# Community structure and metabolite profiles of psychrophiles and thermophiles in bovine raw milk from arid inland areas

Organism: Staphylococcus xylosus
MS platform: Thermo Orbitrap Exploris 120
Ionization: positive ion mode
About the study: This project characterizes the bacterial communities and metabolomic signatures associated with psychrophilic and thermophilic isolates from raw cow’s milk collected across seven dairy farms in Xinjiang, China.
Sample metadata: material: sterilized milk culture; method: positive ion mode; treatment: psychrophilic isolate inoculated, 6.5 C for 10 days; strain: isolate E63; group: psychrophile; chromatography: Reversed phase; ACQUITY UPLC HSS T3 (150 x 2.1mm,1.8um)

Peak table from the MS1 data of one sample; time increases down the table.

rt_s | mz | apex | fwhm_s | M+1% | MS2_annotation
420 | 205.0174 | 4.8e5 | 39 | - |
420 | 551.3559 | 4.8e5 | 3 | - |
421 | 507.3297 | 7.0e5 | 3 | 31 |
421 | 324.2901 | 5.4e5 | 2 | - |
421 | 502.3745 | 6.8e5 | 3 | - |
421 | 368.3892 | 5.2e5 | 17 | - |
421 | 448.2913 | 3.8e6 | 3 | 23 |
421 | 458.3486 | 6.4e5 | 3 | 36 |
422 | 425.2154 | 2.1e8 | 2 | 23 |
422 | 403.2334 | 5.3e7 | 2 | 21 |
422 | 312.3267 | 1.5e7 | 8 | 21 |
422 | 329.1601 | 1.2e7 | 2 | 16 |
422 | 827.4411 | 9.8e6 | 2 | 48 |
422 | 336.3267 | 5.0e6 | 5 | 23 |
422 | 361.2229 | 3.0e6 | 2 | 22 | Tributyl citrate, C18H32O7 [M+H]+
422 | 273.0974 | 2.0e6 | 2 | 9 | C12H17O7+
422 | 456.1689 | 1.8e6 | 2 | 23 |
422 | 463.3040 | 1.3e6 | 3 | - |
422 | 419.2779 | 1.2e6 | 3 | 21 |
422 | 249.5933 | 1.0e6 | 3 | 24 |
422 | 493.2026 | 9.7e5 | 2 | 25 |
422 | 503.1579 | 9.1e5 | 2 | 32 |
422 | 430.1932 | 8.7e5 | 2 | 73 |
422 | 217.0346 | 8.7e5 | 2 | - |
422 | 375.2516 | 8.3e5 | 3 | - |
422 | 213.0761 | 6.9e5 | 2 | - |
422 | 414.3224 | 6.3e5 | 3 | - |
422 | 157.0133 | 5.8e5 | 3 | - |
422 | 185.0810 | 5.3e5 | 3 | - |
422 | 269.1389 | 4.9e5 | 2 | - |
422 | 441.1895 | 4.9e5 | 3 | - |
422 | 466.2418 | 4.9e5 | 2 | - |
422 | 650.5003 | 4.7e5 | 5 | - |
422 | 129.0185 | 4.5e5 | 2 | - |
422 | 851.6155 | 7.3e5 | 2 | - |
422 | 259.1544 | 7.2e5 | 3 | - |
422 | 270.1068 | 5.3e5 | 2 | - |
423 | 112.0181 | 1.2e6 | 38 | - |
424 | 295.1730 | 1.4e6 | 2 | 21 |
424 | 228.2325 | 9.1e5 | 3 | - |
424 | 479.2630 | 2.7e6 | 2 | 29 |
424 | 507.2723 | 5.4e6 | 2 | 36 |
424 | 502.3174 | 4.4e6 | 2 | 33 |
424 | 485.2904 | 4.3e6 | 2 | 33 | C29H41O6+
424 | 298.3109 | 1.0e6 | 5 | 28 | C19H40NO+
424 | 528.3329 | 1.0e6 | 2 | 38 |
424 | 530.3485 | 2.7e6 | 2 | 46 |
424 | 308.2589 | 1.2e6 | 3 | 27 | C19H34NO2+
424 | 457.2814 | 1.0e6 | 3 | 28 |
424 | 482.3699 | 7.8e5 | 5 | 28 |
424 | 399.2725 | 6.5e5 | 6 | - |
424 | 570.4223 | 5.8e5 | 5 | 37 |
425 | 438.3434 | 5.7e5 | 5 | - |
425 | 339.2325 | 5.1e5 | 3 | - |
425 | 843.8128 | 4.7e5 | 3 | - |
426 | 443.2987 | 7.3e5 | 5 | - |
426 | 526.3961 | 5.4e5 | 6 | - |
426 | 487.3249 | 7.5e5 | 4 | - |
426 | 367.2630 | 9.1e5 | 33 | - |
427 | 200.2012 | 9.0e5 | 3 | - | C12H26NO+
427 | 103.5082 | 2.1e6 | 10 | - |
429 | 847.8099 | 5.9e5 | 7 | - |
429 | 582.4740 | 5.0e5 | 2 | - |
429 | 103.5082 | 2.2e6 | 3 | - |
430 | 673.4873 | 3.3e6 | 5 | 43 |
430 | 420.7308 | 6.1e5 | 27 | - |
430 | 368.4258 | 5.6e5 | 6 | - |
430 | 242.2483 | 4.4e5 | 5 | - |
431 | 651.5066 | 2.1e6 | 5 | 34 |
431 | 649.4504 | 1.1e6 | 5 | - |
431 | 668.5333 | 8.9e5 | 4 | 40 |
431 | 645.4987 | 7.7e5 | 5 | - |
431 | 554.5515 | 7.2e5 | 15 | - |
431 | 606.4276 | 5.8e5 | 5 | - |
431 | 103.7311 | 4.5e5 | 10 | - |
431 | 310.3110 | 1.4e6 | 5 | - |
433 | 103.5081 | 2.3e6 | 2 | - |
433 | 199.1695 | 7.6e5 | 2 | - |
433 | 776.5740 | 4.5e5 | 4 | 74 |
433 | 341.3978 | 1.6e6 | 11 | - |
433 | 111.1170 | 5.4e5 | 3 | - |
434 | 263.2373 | 7.4e5 | 3 | - |
434 | 737.5027 | 4.6e5 | 3 | - |
434 | 280.2639 | 7.0e6 | 3 | 19 |
434 | 732.5475 | 7.4e5 | 4 | 35 |
435 | 400.7188 | 4.7e5 | 3 | - |
435 | 103.5081 | 2.5e6 | 4 | - |
435 | 688.5225 | 1.2e6 | 3 | 40 |
435 | 344.3165 | 1.2e6 | 3 | 24 |
435 | 103.7310 | 4.9e5 | 4 | - |
435 | 485.1133 | 4.1e6 | 3 | 37 |
435 | 463.1314 | 2.7e6 | 3 | 49 |
435 | 445.1208 | 2.3e6 | 3 | 45 |
435 | 223.0639 | 1.3e6 | 5 | - |
435 | 297.0829 | 1.1e6 | 2 | - |
435 | 693.4778 | 8.1e5 | 3 | 37 |
436 | 480.1579 | 8.9e5 | 3 | 48 |
436 | 304.2640 | 6.5e5 | 3 | - |
436 | 862.8217 | 5.7e5 | 2 | - |
436 | 340.3943 | 7.1e6 | 11 | - | C23H50N+
436 | 644.4953 | 2.5e6 | 3 | 35 |
436 | 371.1018 | 1.6e6 | 5 | 36 |
436 | 649.4503 | 1.3e6 | 3 | 39 |
436 | 326.3787 | 6.3e5 | 11 | - |
436 | 355.0706 | 4.7e5 | 6 | - |
436 | 322.2746 | 2.6e6 | 3 | 23 | C20H36NO2+
437 | 593.1589 | 7.7e5 | 5 | - |
437 | 844.8036 | 4.6e5 | 1 | - |
437 | 319.2125 | 4.5e5 | 2 | - |
437 | 628.1958 | 8.4e6 | 4 | 55 |
437 | 354.4101 | 5.8e6 | 11 | 25 |
437 | 633.1511 | 4.1e6 | 4 | 58 |
437 | 600.4691 | 2.9e6 | 3 | 37 |
437 | 561.3985 | 2.1e6 | 4 | - |
437 | 605.4249 | 1.9e6 | 3 | 36 |
437 | 852.4048 | 1.1e6 | 1 | - |
437 | 734.4666 | 1.0e6 | 5 | 42 |
437 | 851.4149 | 8.2e5 | 5 | - |
438 | 562.4015 | 7.2e5 | 3 | - |
438 | 556.4428 | 3.1e6 | 4 | 34 |
439 | 427.3212 | 5.7e5 | 2 | - |
439 | 594.1595 | 4.6e5 | 5 | - |
439 | 512.4165 | 4.3e6 | 3 | 27 |
439 | 517.3718 | 3.1e6 | 3 | 30 |
439 | 228.2325 | 6.8e5 | 3 | - |
439 | 103.5081 | 2.7e6 | 3 | - |
439 | 382.4414 | 6.3e5 | 7 | - |
440 | 110.0201 | 6.8e6 | 2 | - |
440 | 451.3638 | 4.5e5 | 3 | - |
440 | 473.3456 | 4.2e6 | 3 | 30 |
440 | 452.3952 | 4.5e5 | 4 | - |
440 | 429.3193 | 5.9e6 | 3 | 26 |
440 | 468.3902 | 4.0e6 | 3 | 25 |
440 | 369.2617 | 5.5e5 | 7 | - |
440 | 424.3642 | 4.0e6 | 3 | 23 |
440 | 380.3378 | 2.6e6 | 3 | 22 |
440 | 452.3589 | 9.8e5 | 7 | - |
440 | 407.3368 | 6.6e5 | 3 | - |
440 | 584.4380 | 6.1e5 | 7 | - |
440 | 678.5307 | 6.1e5 | 5 | - |
440 | 851.0183 | 6.0e5 | 2 | - |
440 | 103.7311 | 5.3e5 | 5 | - |
441 | 385.2932 | 5.8e6 | 3 | 23 |
441 | 363.3113 | 1.8e6 | 3 | 25 | C20H43O5+
441 | 319.2848 | 1.5e6 | 3 | 24 | Triethylene Glycol Monododecyl Ether, C18H38O4 [M+H]+
441 | 408.3692 | 5.5e5 | 3 | - |
441 | 341.2668 | 3.9e6 | 3 | 18 |
441 | 336.3116 | 1.4e6 | 3 | - |
441 | 343.3577 | 4.6e5 | 5 | - |
442 | 103.5082 | 2.6e6 | 5 | - |
442 | 701.5193 | 6.3e5 | 5 | 52 |
442 | 679.5371 | 6.1e5 | 5 | - |
442 | 110.0201 | 6.1e6 | 3 | - |
443 | 352.3216 | 1.1e6 | 3 | 22 |
443 | 374.3037 | 7.2e5 | 4 | 36 |
444 | 370.3322 | 6.2e5 | 3 | 28 |
444 | 850.4243 | 5.6e5 | 8 | - |
444 | 637.3063 | 5.5e6 | 3 | 39 |
444 | 654.3331 | 3.7e6 | 3 | 35 |
444 | 659.2884 | 2.6e6 | 3 | 32 |
444 | 457.3135 | 1.3e6 | 7 | - |
444 | 501.3407 | 1.2e6 | 8 | - |
444 | 413.2881 | 1.1e6 | 8 | 24 |
444 | 851.2120 | 8.2e5 | 1 | - |
444 | 540.4114 | 7.8e5 | 7 | - |
444 | 682.3641 | 7.4e5 | 3 | 39 |
444 | 630.4066 | 5.3e5 | 3 | - |
445 | 629.4034 | 9.9e5 | 4 | - |
445 | 496.3852 | 8.0e5 | 7 | - |
445 | 545.3669 | 6.8e5 | 8 | - |
445 | 607.4220 | 5.7e5 | 5 | - |
446 | 553.2572 | 8.5e5 | 2 | 39 |
446 | 548.3016 | 6.4e5 | 3 | 41 |
446 | 424.4885 | 1.1e6 | 7 | 36 |
446 | 531.2751 | 7.6e5 | 3 | 36 |
448 | 103.5081 | 2.6e6 | 3 | - |
448 | 853.1985 | 5.7e5 | 2 | - |
